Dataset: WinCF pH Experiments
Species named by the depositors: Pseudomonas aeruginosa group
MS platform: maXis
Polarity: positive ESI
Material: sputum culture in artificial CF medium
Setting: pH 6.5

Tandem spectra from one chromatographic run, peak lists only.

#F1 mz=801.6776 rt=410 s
strong (>30%): 184.0724
medium (5-30%): 185.0778 218.9227 283.3049 300.9738 305.1680 347.2155 416.8900 421.3380 432.8485 459.2398 475.9168 476.9885 519.7531 540.3002 604.5969 611.1329 632.4162 659.6105 661.6156 687.3119 782.6395

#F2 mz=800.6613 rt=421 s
strong (>30%): 184.0726
medium (5-30%): 135.1162 173.0352 182.8992 185.0783 204.0829 211.2036 264.2661 264.3024 293.2031 308.3011 315.2119 431.2452 591.6166 602.5815 603.5871 603.7252 604.5900 620.5925 621.5988 757.7518 782.6628

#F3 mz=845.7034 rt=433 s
strong (>30%): 184.0720
medium (5-30%): 147.9953 168.0664 185.0828 239.0915 273.0963 307.1884 315.9566 326.1609 331.1447 332.8216 361.2327 366.1435 428.2242 454.2643 531.2581 546.8107 577.1506 587.6178 589.5082 661.6048 681.1544

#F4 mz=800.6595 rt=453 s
strong (>30%): 184.0731
medium (5-30%): 183.8632 184.1167 186.0760 231.0966 252.2716 264.2688 265.2755 282.2791 284.8868 335.2204 405.1995 499.2923 590.5868 602.5870 620.5945 621.9084 622.6147 659.5992 661.6170 662.6138 783.6558

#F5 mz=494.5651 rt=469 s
strong (>30%): 494.5702
medium (5-30%): 97.0636 121.0956 125.0740 152.9897 159.0829 165.1265 166.0961 178.9982 189.0474 197.1543 214.2074 224.9939 251.1875 260.1376 265.1567 270.3238 275.2332 333.2469 343.2271 381.1856 492.2785

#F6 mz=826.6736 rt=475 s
strong (>30%): 184.0723 264.2675
medium (5-30%): 84.0806 126.0563 161.0041 201.2532 252.2628 339.2831 359.2188 425.9000 429.0111 441.8905 551.4886 551.5290 565.5260 629.5995 646.6033 647.6093 648.6290 689.6372 766.5593 823.6450

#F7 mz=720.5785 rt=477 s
strong (>30%): 184.0728
medium (5-30%): 124.9983 125.1340 131.0938 135.9240 151.1487 165.1724 186.0714 272.2173 318.2759 348.2834 349.2709 359.2038 396.2500 417.2740 421.2548 421.2947 574.5692 577.5192 578.5253 605.5329 720.5829

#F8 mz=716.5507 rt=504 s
strong (>30%): 184.0721 577.5165
medium (5-30%): 57.0508 104.1081 111.1184 124.9974 126.0473 133.0847 165.1621 185.0779 246.1936 261.1000 321.2474 361.2792 368.1803 391.3135 420.2982 575.5039 576.5112 577.5940 578.0736 578.5247

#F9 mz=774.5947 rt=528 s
strong (>30%): 184.0717
medium (5-30%): 65.9383 89.0571 131.0867 149.1292 152.1496 181.9593 204.0855 211.2380 214.1603 288.1228 337.2716 395.3752 411.2025 449.3204 480.5588 494.5697 525.1319 605.5429 629.5392 675.6359 774.5892

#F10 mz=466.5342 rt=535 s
strong (>30%): 466.5336
medium (5-30%): 85.1007 109.0700 117.0672 119.0826 125.0671 135.1138 155.0023 155.0666 161.1376 163.0966 192.1536 208.9446 235.1416 241.0861 270.3211 274.1848 293.2539 334.2921 357.2392 378.1249 450.5016

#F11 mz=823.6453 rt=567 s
strong (>30%): 184.0733 823.6444
medium (5-30%): 118.0931 169.1917 170.1653 174.1270 185.0764 245.1648 264.2674 268.0041 307.1464 313.2732 339.2931 362.2646 407.3335 495.5624 557.3564 628.5972 792.6099 807.6226 808.5889 820.6279

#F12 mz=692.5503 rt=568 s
strong (>30%): 184.0722 552.5103
medium (5-30%): 111.0827 124.0821 141.1317 184.0974 186.0798 192.1041 252.2720 264.2718 327.2211 339.2901 349.3114 363.2928 375.2394 403.3163 419.3131 506.5370 548.5372 551.5039 690.5936 692.5577

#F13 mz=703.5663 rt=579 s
strong (>30%): 184.0730
medium (5-30%): 105.1102 116.0691 124.9995 185.0730 208.1090 236.0659 306.2691 334.2662 339.2833 340.2898 361.2991 365.2293 367.2722 367.3560 379.2385 404.3781 494.5667 553.3091 561.5252 605.5445 605.6401

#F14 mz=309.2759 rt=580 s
strong (>30%): 91.0529 95.0818 100.0749 100.1008 109.0991 127.0713 131.0821 144.0916 185.1262 221.1056 223.1425 226.1337 227.0972 228.2310 237.2219 238.0800 249.2310 256.2655 265.2530 272.1609 279.1509 307.2615

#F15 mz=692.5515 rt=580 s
strong (>30%): 184.0719 551.5036
medium (5-30%): 81.0675 98.0647 112.0863 125.0003 126.0649 185.0816 186.0795 216.1312 282.2864 292.2946 301.1354 307.1431 383.1236 405.3623 495.5684 549.4028 549.4993 550.4790 552.5009 692.5585

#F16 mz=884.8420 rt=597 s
strong (>30%): 494.5655
medium (5-30%): 54.9533 87.0390 184.0727 235.1267 283.0197 293.0841 310.2800 338.3279 341.3071 495.5700 496.5635 499.2933 512.1360 577.5219 602.5392 627.5347 627.5753 629.3435 740.5129 881.7460 881.8300

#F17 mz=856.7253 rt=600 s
strong (>30%): 184.0732 292.2977 522.5960 577.5198 646.6448 658.6473 854.6758
medium (5-30%): 200.1688 280.3027 284.0011 305.9816 454.4980 494.5656 511.5736 552.4969 659.6562 660.6562 676.6543 677.6674 794.5917 838.7072 853.6694

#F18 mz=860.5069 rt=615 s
strong (>30%): 184.0718 283.9976 577.5185
medium (5-30%): 185.0751 284.0380 292.3022 293.2925 305.9831 310.3097 322.0136 412.2354 466.5294 494.5622 495.5877 603.5373 659.6465 676.6639 677.6724 760.5835 839.7052 857.7635 858.8595

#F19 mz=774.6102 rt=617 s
strong (>30%): 184.0725
medium (5-30%): 185.0740 494.5602 495.5676 603.5209 629.5485
weak (<5%): 86.0948 107.0492 109.0992 147.9882 174.1536 265.2696 354.2327 385.2697 392.2947 418.7916 434.3883 485.3910 599.4946 661.5939 676.6642 772.8514

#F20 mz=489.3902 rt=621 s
strong (>30%): 95.0837 111.0846 123.1161 124.0840 125.0003 128.0749 137.0546 149.1315 151.0384 190.1581 225.1244 242.2866 270.2410 317.2475 429.3807 445.4106 455.3833 485.5040 486.3958 487.3623 487.4191 489.3906

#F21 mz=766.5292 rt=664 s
strong (>30%): 184.0727 185.0754
medium (5-30%): 86.0969 101.0736 164.0079 186.0765 341.3047 482.5395 511.5619 577.5164 603.5588 627.5279 628.5279 762.5883 763.5843 766.5352
weak (<5%): 105.0673 125.0005 177.1116 285.2212 626.5079 764.7977

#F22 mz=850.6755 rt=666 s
strong (>30%): 184.0730 850.6718
medium (5-30%): 153.0999 255.2259 266.2867 271.2008 285.2751 383.2752 456.5081 481.2603 494.5587 522.5918 523.6143 550.4907 553.5291 563.4788 606.5604 633.5752 670.6053 788.6097 792.5989 794.5977

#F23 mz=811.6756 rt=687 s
strong (>30%): 184.0720
medium (5-30%): 86.0930 146.9797 185.0727 264.2703 627.5327 628.5414 749.5040 751.5133 752.5223 809.5895
weak (<5%): 132.1014 186.0740 291.1978 291.8359 292.3081 475.3695 568.3636 626.5242 628.5743 697.5416 808.5770

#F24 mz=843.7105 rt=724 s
strong (>30%): 184.0719 264.2690 494.5401 645.6277 646.6526 840.8267
medium (5-30%): 252.2380 278.2816 283.2822 323.2821 494.5858 580.5361 632.6367 644.6414 646.6993 661.6270 662.6501 783.5884 784.6114 824.6967 825.7171 839.6752

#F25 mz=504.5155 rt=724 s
strong (>30%): 133.1115 501.4230 504.5135
medium (5-30%): 101.0721 107.0865 112.8541 112.9872 124.0824 125.0875 132.1042 132.1271 141.1344 165.1574 191.1003 245.1535 259.1353 282.2760 284.3337 309.1996 333.1022 334.1297 479.6502

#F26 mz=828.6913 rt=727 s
strong (>30%): 184.0727
medium (5-30%): 185.0757 264.2687 522.6052 619.6214 630.6192 631.6214 648.6292 649.6308 689.6432 810.6779 824.6682
weak (<5%): 154.9850 204.0742 252.2656 282.2758 591.5035 632.6171 811.6880 812.6797 825.6528 826.8505

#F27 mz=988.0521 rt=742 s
strong (>30%): 480.5144 481.5196 482.5275 494.5300 508.5475 509.5469 510.5641
medium (5-30%): 104.0716 132.1167 184.0706 469.3871 480.0152 481.5681 495.5329 495.5451 495.5608 496.5789 506.5330 510.3698 511.5499 512.5641 649.6132

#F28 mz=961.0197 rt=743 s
strong (>30%): 480.5148 481.5160
medium (5-30%): 454.5042 482.5241 483.5359
weak (<5%): 159.1227 249.7900 455.5063 466.5282 477.4742 484.5346 510.5610 523.5949

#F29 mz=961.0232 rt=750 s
strong (>30%): 480.5150 481.5176
medium (5-30%): 482.5258
weak (<5%): 483.5302

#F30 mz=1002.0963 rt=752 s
strong (>30%): 494.5629 522.5937 523.5988
medium (5-30%): 480.5191 481.5080 482.5184 494.5323 495.5698 496.5518 497.5456 508.5396 509.5449 510.5587 523.4664 524.6063 674.6013 999.7339
weak (<5%): 118.0846 223.0620 228.1346 449.4973 998.6782

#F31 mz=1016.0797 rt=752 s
strong (>30%): 508.5449 509.5462
medium (5-30%): 480.5125 481.5186 510.5585
weak (<5%): 152.0783 163.0912 165.8649 167.1346 281.2935 312.1692 339.7031 377.3206 425.6975 466.5474 508.6692 509.4993 537.5851 538.5799 879.7468 881.7488 959.7594

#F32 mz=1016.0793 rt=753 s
strong (>30%): 508.5432 509.5458
medium (5-30%): 508.6111 510.5543 511.5580
weak (<5%): 86.0567 159.1198 166.1081 268.1841 349.0206 476.5312 480.5053 505.6143 506.4818 510.6608 523.5947 535.5635 577.5173 879.7652 881.7450 882.7646 884.5139

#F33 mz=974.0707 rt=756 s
strong (>30%): 494.5654 495.5689
medium (5-30%): 101.0729 117.0912 184.0708 246.1097 264.2738 266.2617 294.0041 466.5258 480.5139 481.5228 482.5196 494.6764 496.5394 496.5698 508.5461 522.6024 604.5764 695.5505 878.7161 907.7810

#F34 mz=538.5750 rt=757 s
strong (>30%): 264.2697 282.2798 282.3187 536.6099
medium (5-30%): 167.0947 238.2533 254.2892 256.2647 265.2713 270.1201 286.3088 287.3221 300.3135 308.2679 335.1560 408.4404 480.5148 492.5502 492.5843 494.5367 508.5459 520.5845

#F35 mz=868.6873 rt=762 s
strong (>30%): 184.0725 868.6879
medium (5-30%): 146.9848 172.8786 195.1471 213.1642 264.2687 351.2465 481.9162 494.5548 508.5507 522.5965 575.4963 600.3900 601.5839 616.5709 798.5334 803.6420 809.6122 810.5980 810.7014 812.5952

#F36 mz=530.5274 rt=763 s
strong (>30%): 528.5468 530.5275
medium (5-30%): 121.0607 124.0889 139.0098 148.1287 167.1121 173.0800 207.0873 232.1190 266.2778 268.3351 283.2551 294.2086 404.2605 430.4124 471.9016 483.5584 509.4186 527.3083 527.4453 528.5133

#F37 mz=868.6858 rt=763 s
strong (>30%): 868.6927
medium (5-30%): 107.0658 125.0696 282.2156 292.3057 301.1363 346.9753 369.1540 377.2489 383.2843 480.2420 494.5559 495.4415 495.5683 575.5003 576.5200 589.4905 728.6430 797.9886 798.3537 865.6666 865.8764

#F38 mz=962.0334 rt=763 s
strong (>30%): 454.4985 480.5151 481.5178 482.5264
medium (5-30%): 455.5022 483.5302 508.5536
weak (<5%): 104.0514 209.0830 225.1281 302.8185 335.1912 365.2230 480.4206 482.5885 484.5432 496.6014 522.4945 523.5963 837.6649 897.7209 945.4806

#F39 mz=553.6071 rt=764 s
strong (>30%): 282.3140 508.5453 509.5495 510.5512 550.6309 551.6310
medium (5-30%): 95.0877 227.2547 230.1422 240.2633 250.2649 254.2843 255.2845 283.3173 284.2905 330.9281 422.4933 464.5160 511.5514 534.5519 550.4756 553.6078

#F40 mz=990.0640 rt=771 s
strong (>30%): 480.5103 482.5287 483.5339 508.5436
medium (5-30%): 130.0714 181.1584 264.2666 315.3563 395.2724 471.2571 481.5182 484.5356 485.5392 494.5573 509.5443 510.5509 511.6540 523.5978 612.1939 648.6180 853.7018 856.7585

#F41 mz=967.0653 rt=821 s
strong (>30%): 922.0101
medium (5-30%): 112.0505 265.9074 293.1075 330.9964 357.1602 681.1752 700.8008 705.8618 709.8441 719.1692 738.5690 796.7067 816.1417 820.6398 845.2219 868.2269 879.2322 922.6416 923.0159 923.2334 924.0151

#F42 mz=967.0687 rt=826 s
strong (>30%): 922.0117 923.0172
medium (5-30%): 113.0778 131.0823 212.9201 277.0793 294.9109 323.9142 614.1685 675.3002 691.4609 729.6778 733.2098 753.0206 766.4386 799.8021 802.0355 863.0812 922.1746 923.1076 926.7332 955.4744
